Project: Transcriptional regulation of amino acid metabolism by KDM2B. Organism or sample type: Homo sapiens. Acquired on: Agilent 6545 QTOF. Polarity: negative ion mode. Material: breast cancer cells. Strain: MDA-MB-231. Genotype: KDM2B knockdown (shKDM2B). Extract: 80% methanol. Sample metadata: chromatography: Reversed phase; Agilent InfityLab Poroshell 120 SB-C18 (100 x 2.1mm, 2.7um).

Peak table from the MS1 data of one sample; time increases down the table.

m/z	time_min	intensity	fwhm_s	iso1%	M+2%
445.0311	17.54	3.6e4	15	-	-
331.0460	17.56	4.4e4	13	-	-
353.0045	17.56	4.1e4	142	-	-
528.3105	17.62	4.0e4	4	-	-
433.3340	17.62	3.7e4	7	-	-
312.2543	17.63	5.4e4	4	-	-
331.0222	17.63	3.5e4	3	-	-
285.2070	17.64	1.4e5	3	19	-
163.0387	17.64	8.1e4	39	-	-
349.0560	17.64	4.2e4	6	-	-
288.0345	17.64	3.8e4	3	-	-
299.2593	17.65	2.1e5	4	22	-
417.0000	17.65	4.0e4	11	-	-
417.0169	17.66	3.8e4	14	-	-
637.5883	17.67	2.0e5	58	-	-
343.2490	17.67	5.0e4	5	-	-
371.0148	17.67	4.6e4	85	-	-
805.5799	17.67	3.8e4	41	-	-
180.9720	17.71	8.5e4	34	-	-
415.0211	17.71	5.3e4	156	-	-
613.3641	17.71	4.6e4	15	-	-
102.9553	17.72	1.2e5	195	-	-
638.5934	17.72	9.8e4	53	-	-
483.0081	17.72	4.7e4	130	-	-
335.1898	17.73	4.3e4	7	-	-
161.0232	17.75	4.3e4	17	-	-
341.2702	17.76	8.4e4	4	26	-
571.4187	17.77	5.8e4	23	-	-
273.1272	17.77	3.9e4	7	-	-
367.2162	17.78	6.5e4	8	23	-
451.0027	17.78	3.8e4	7	-	-
283.0004	17.80	4.5e4	65	-	-
160.8408	17.83	2.0e5	223	-	-
525.3572	17.83	7.9e4	54	-	-
429.0359	17.84	3.9e4	29	-	-
393.1716	17.86	6.1e4	12	33	-
303.0076	17.86	3.9e4	6	-	-
325.0098	17.86	3.6e4	30	-	-
400.3428	17.90	4.3e4	4	-	-
451.0025	17.90	4.3e4	15	-	-
327.1796	17.91	1.1e5	22	-	-
333.0804	17.91	6.1e4	7	-	-
343.2490	17.91	4.6e4	7	24	-
509.3342	17.91	4.0e4	65	-	-
579.0286	17.91	3.9e4	50	-	-
283.0214	17.93	3.6e4	6	-	-
435.0075	17.95	3.8e4	116	-	-
391.2524	17.96	7.9e4	51	32	-
571.4971	17.98	7.8e4	14	35	-
586.4364	17.98	4.6e4	49	-	-
449.0059	17.98	4.4e4	18	-	-
537.3861	17.99	1.4e5	61	-	-
489.3624	17.99	9.8e4	28	-	-
495.3182	17.99	5.5e4	85	-	-
553.4954	17.99	4.9e4	15	-	-
630.4421	17.99	4.5e4	62	-	-
583.5334	17.99	4.5e4	17	-	-
418.3443	18.00	6.6e4	66	-	-
613.3642	18.00	6.2e4	9	-	-
331.0222	18.00	4.6e4	32	-	-
265.1480	18.02	4.4e4	4	-	-
381.3370	18.02	3.9e4	8	-	-
397.0297	18.02	3.6e4	21	-	-
367.2643	18.03	4.6e4	4	-	-
417.3414	18.06	2.4e5	79	-	-
550.4038	18.06	2.1e5	59	-	-
539.3720	18.06	3.6e4	32	-	-
490.3659	18.06	3.6e4	14	-	-
399.2754	18.06	9.4e4	4	26	-
303.0075	18.06	4.3e4	5	-	-
459.3791	18.06	4.1e4	32	-	-
347.0335	18.07	3.5e4	5	-	-
285.2436	18.08	2.1e5	4	15	-
458.3754	18.09	2.8e5	46	-	-
435.2111	18.09	1.2e5	10	-	-
283.0004	18.09	3.9e4	2	-	-
333.0183	18.10	6.3e4	13	-	-
110.9838	18.12	3.9e4	38	-	-
192.9283	18.13	6.6e4	132	-	-
303.0558	18.13	4.5e4	8	-	-
385.3144	18.14	9.3e4	48	-	-
538.3852	18.14	4.8e4	56	-	-
627.3783	18.14	4.2e4	51	-	-
269.2125	18.14	4.2e4	25	22	-
180.9720	18.15	6.4e4	13	-	-
393.0181	18.15	4.0e4	114	-	-
610.5608	18.16	2.0e5	25	24	-
355.2858	18.16	6.0e4	4	-	-
365.0238	18.16	5.4e4	165	-	-
345.0613	18.17	3.6e4	12	-	-
417.0004	18.20	4.7e4	56	-	-
327.2539	18.21	6.9e4	3	23	-
551.4031	18.22	5.2e4	50	-	-
367.2463	18.24	5.2e4	4	23	-
146.0301	18.24	5.1e4	43	-	-
614.4304	18.24	4.9e4	58	-	-
405.2833	18.24	3.8e4	2	-	-
599.5298	18.24	7.7e4	22	44	28
401.3095	18.24	4.6e4	67	-	-
615.4263	18.24	3.9e4	54	38	-
146.0109	18.26	4.3e4	3	-	-
449.0059	18.26	4.2e4	40	-	-
303.0075	18.26	4.0e4	11	-	-
337.2050	18.26	2.6e5	8	19	-
570.4229	18.26	5.6e4	44	-	-
587.4316	18.26	4.1e4	36	44	-
491.3866	18.27	9.1e4	11	41	-
571.4188	18.27	7.9e4	24	-	-
585.4358	18.27	4.5e4	38	-	-
631.4405	18.27	4.3e4	49	-	-
657.4366	18.27	4.1e4	15	57	-
351.2520	18.28	5.1e4	7	-	-
405.2654	18.29	4.0e4	4	-	-
429.1943	18.30	7.6e4	8	24	41
442.2842	18.30	6.0e4	6	-	-
656.4387	18.30	4.6e4	18	-	-
501.4148	18.31	1.6e5	16	43	-
329.2695	18.31	1.3e5	7	19	-
355.0201	18.31	1.2e5	197	-	-
345.2817	18.31	1.1e5	8	-	-
612.4319	18.31	7.4e4	16	-	-
443.2803	18.31	6.9e4	6	-	-
613.4287	18.31	6.2e4	18	-	-
469.0289	18.31	6.1e4	129	-	-
500.4186	18.31	4.5e4	16	-	-
501.0367	18.31	4.1e4	62	-	-
584.4383	18.31	4.1e4	12	-	-
445.0316	18.31	4.0e4	27	-	-
487.2867	18.31	3.9e4	6	-	-
413.2221	18.31	3.8e4	6	-	-
473.3074	18.31	3.8e4	5	-	-
253.0101	18.31	3.8e4	101	-	-
629.4444	18.31	3.6e4	52	-	-
471.0080	18.31	3.6e4	60	-	-
337.0289	18.32	9.0e4	136	-	-
447.0271	18.32	4.7e4	166	-	-
361.0114	18.34	3.8e4	180	-	-
467.0145	18.37	4.6e4	11	-	-
443.0156	18.37	3.7e4	32	-	-
397.0298	18.39	3.7e4	33	-	-
451.0026	18.40	5.0e4	19	-	-
413.0247	18.40	4.6e4	62	-	-
353.0040	18.41	4.3e4	39	-	-
437.0231	18.42	7.6e4	119	-	-
419.0323	18.43	5.6e4	160	-	-
473.0043	18.44	6.2e4	64	-	-
379.0017	18.44	4.0e4	36	-	-
529.0311	18.44	3.6e4	74	-	-
307.1946	18.45	3.3e5	9	16	5
301.0120	18.45	6.8e4	117	-	-
299.0160	18.45	5.5e4	85	-	-
349.0126	18.45	5.2e4	45	-	-
403.0018	18.45	3.8e4	13	-	-
323.0138	18.46	1.5e5	174	-	-
385.0110	18.46	4.4e4	143	-	-
223.0197	18.47	1.2e5	392	-	-
351.0088	18.47	8.1e4	169	-	-
279.0482	18.47	7.4e4	73	-	-
152.9959	18.47	6.1e4	138	-	-
495.0283	18.47	5.2e4	63	-	-
283.0004	18.47	4.3e4	35	-	-
363.0280	18.47	4.2e4	11	-	-
497.0245	18.47	4.1e4	97	-	-
242.9429	18.49	8.5e4	42	-	-
269.0061	18.51	6.6e4	67	-	-
241.0104	18.53	2.2e5	212	-	-
317.0068	18.53	7.1e4	38	-	-
257.0057	18.53	4.7e4	123	-	-
368.9989	18.54	7.5e4	83	-	-
146.0300	18.54	7.4e4	32	-	-
433.0111	18.54	6.5e4	116	-	-
399.0091	18.54	5.9e4	123	-	-
397.0115	18.54	3.8e4	11	-	-
209.0033	18.55	2.1e5	122	-	-
308.0427	18.55	6.8e4	50	-	-
245.0659	18.57	2.7e5	38	-	-
228.9897	18.57	3.9e4	140	-	-
170.9862	18.58	7.0e4	74	-	-
381.0187	18.58	5.7e4	75	-	-
194.9876	18.59	1.9e5	32	-	-
333.0805	18.59	1.5e5	33	-	-
335.0727	18.59	1.2e5	32	11	-
192.9280	18.59	8.4e4	39	-	-
367.0030	18.59	6.3e4	86	-	-
463.0225	18.59	4.8e4	161	-	-
291.0657	18.60	2.9e5	30	-	-
226.9943	18.60	2.5e5	71	-	-
92.9942	18.60	1.8e5	43	-	-
278.0511	18.60	1.6e5	37	-	-
172.0268	18.60	1.5e5	29	-	-
288.0769	18.60	9.3e4	27	-	-
244.0692	18.60	8.0e4	30	-	-
110.9744	18.60	8.0e4	27	-	-
267.0101	18.60	7.0e4	52	-	-
431.0155	18.60	5.3e4	88	-	-
139.9963	18.61	2.0e5	45	-	-
334.0759	18.61	1.8e5	35	-	-
160.9755	18.61	1.2e5	54	-	-
286.9966	18.61	7.2e4	103	-	-
440.9984	18.61	5.4e4	97	-	-
